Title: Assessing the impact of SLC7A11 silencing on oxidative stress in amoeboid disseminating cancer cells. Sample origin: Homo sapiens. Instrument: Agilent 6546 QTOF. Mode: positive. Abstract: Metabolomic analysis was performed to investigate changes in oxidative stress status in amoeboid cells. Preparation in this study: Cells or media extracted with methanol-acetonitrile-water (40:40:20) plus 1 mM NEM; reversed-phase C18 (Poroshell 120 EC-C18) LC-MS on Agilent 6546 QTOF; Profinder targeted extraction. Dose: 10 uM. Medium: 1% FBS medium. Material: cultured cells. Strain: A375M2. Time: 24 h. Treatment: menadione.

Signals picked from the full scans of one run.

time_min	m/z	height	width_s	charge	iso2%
6.94	134.070	1.0e4	8	-	-
6.94	139.049	6.3e3	11	-	-
6.95	435.205	7.2e3	6	-	-
6.95	238.117	7.1e3	9	-	-
6.97	112.111	2.5e4	7	-	-
6.97	182.043	2.1e4	11	-	-
6.97	294.088	1.3e4	6	-	-
6.97	108.043	7.9e3	23	-	-
6.97	120.055	7.2e3	10	-	-
6.99	508.011	2.6e4	10	1	-
6.99	587.200	2.5e4	5	1	-
6.99	757.147	2.4e4	6	1	-
6.99	210.104	1.6e4	6	-	-
6.99	603.165	1.4e4	5	-	-
6.99	470.055	1.4e4	10	1	30
6.99	249.053	1.2e4	9	1	-
6.99	779.124	1.2e4	6	-	-
6.99	328.268	1.1e4	7	-	-
6.99	683.974	1.1e4	9	1	-
6.99	852.298	8.8e3	4	-	-
6.99	266.079	8.3e3	9	-	-
6.99	470.066	7.9e3	6	-	-
6.99	763.161	7.6e3	6	1	-
6.99	472.044	6.5e3	8	-	-
6.99	801.103	5.8e3	9	-	-
6.99	955.092	5.6e3	5	-	-
7.00	310.077	3.1e4	10	1	-
7.00	276.093	1.9e4	10	-	-
7.00	441.162	1.8e4	6	-	-
7.00	492.046	1.5e4	8	1	-
7.00	529.993	1.1e4	10	-	-
7.00	152.030	8.1e3	6	-	-
7.00	705.954	7.7e3	10	-	-
7.00	514.027	7.6e3	10	-	-
7.00	795.093	7.3e3	8	1	-
7.00	609.182	7.2e3	5	-	-
7.00	785.142	5.8e3	6	-	-
7.02	326.130	3.2e4	10	-	-
7.02	301.141	1.6e4	5	-	-
7.02	355.231	1.2e4	7	-	-
7.02	668.009	8.4e3	7	-	-
7.02	250.101	7.8e3	13	-	-
7.02	499.085	7.2e3	4	-	-
7.02	200.075	7.2e3	15	-	-
7.02	483.166	6.8e3	5	-	-
7.02	463.144	6.1e3	6	-	-
7.02	285.163	5.7e3	6	-	-
7.04	216.053	1.4e4	14	-	-
7.04	367.992	1.3e4	7	-	-
7.04	129.138	1.2e4	14	-	-
7.04	170.048	1.1e4	5	-	-
7.04	176.064	9.6e3	12	-	-
7.04	330.033	9.3e3	6	-	-
7.04	311.241	7.1e3	5	-	-
7.04	453.279	6.4e3	8	-	-
7.04	323.242	6.3e3	5	-	-
7.04	154.083	6.3e3	5	-	-
7.05	252.169	3.5e4	6	1	-
7.05	195.075	1.3e4	9	-	-
7.05	259.090	1.0e4	11	-	-
7.05	297.226	9.0e3	6	-	-
7.05	266.184	6.7e3	6	-	-
7.07	361.182	3.6e4	7	1	-
7.07	250.092	3.5e4	7	1	-
7.07	298.095	3.0e4	6	1	-
7.07	155.117	1.5e4	11	-	-
7.07	257.055	1.1e4	9	-	-
7.07	169.132	1.1e4	9	-	-
7.07	119.034	9.3e3	6	-	-
7.09	239.101	2.6e4	7	1	-
7.09	124.075	1.6e4	8	-	-
7.09	134.044	1.1e4	13	-	-
7.09	279.105	1.0e4	6	-	-
7.09	229.116	6.5e3	16	-	-
7.09	379.231	5.8e3	8	-	-
7.09	325.085	5.8e3	4	-	-
7.12	375.197	1.1e4	8	-	-
7.12	160.059	1.0e4	7	-	-
7.12	113.070	9.2e3	23	-	-
7.12	366.076	9.0e3	7	-	-
7.12	159.075	6.8e3	11	-	-
7.14	204.038	1.3e4	9	-	-
7.14	377.122	1.2e4	8	-	-
7.15	109.004	2.1e4	7	-	-
7.15	280.090	1.5e4	4	-	-
7.15	182.056	8.4e3	7	-	-
7.17	370.126	1.3e4	11	-	-
7.17	371.226	9.4e3	7	-	-
7.17	418.876	7.5e3	18	-	-
7.17	588.825	6.5e3	17	-	-
7.17	610.803	6.4e3	15	-	-
7.17	440.859	5.9e3	14	-	-
7.19	220.933	3.3e4	26	-	-
7.19	481.002	2.2e4	11	1	-
7.19	269.108	1.2e4	26	-	-
7.19	396.895	1.2e4	26	-	-
7.19	656.962	1.1e4	11	-	-
7.19	465.030	8.1e3	13	-	-
7.19	283.066	7.9e3	8	-	-
7.19	502.984	7.6e3	12	-	-
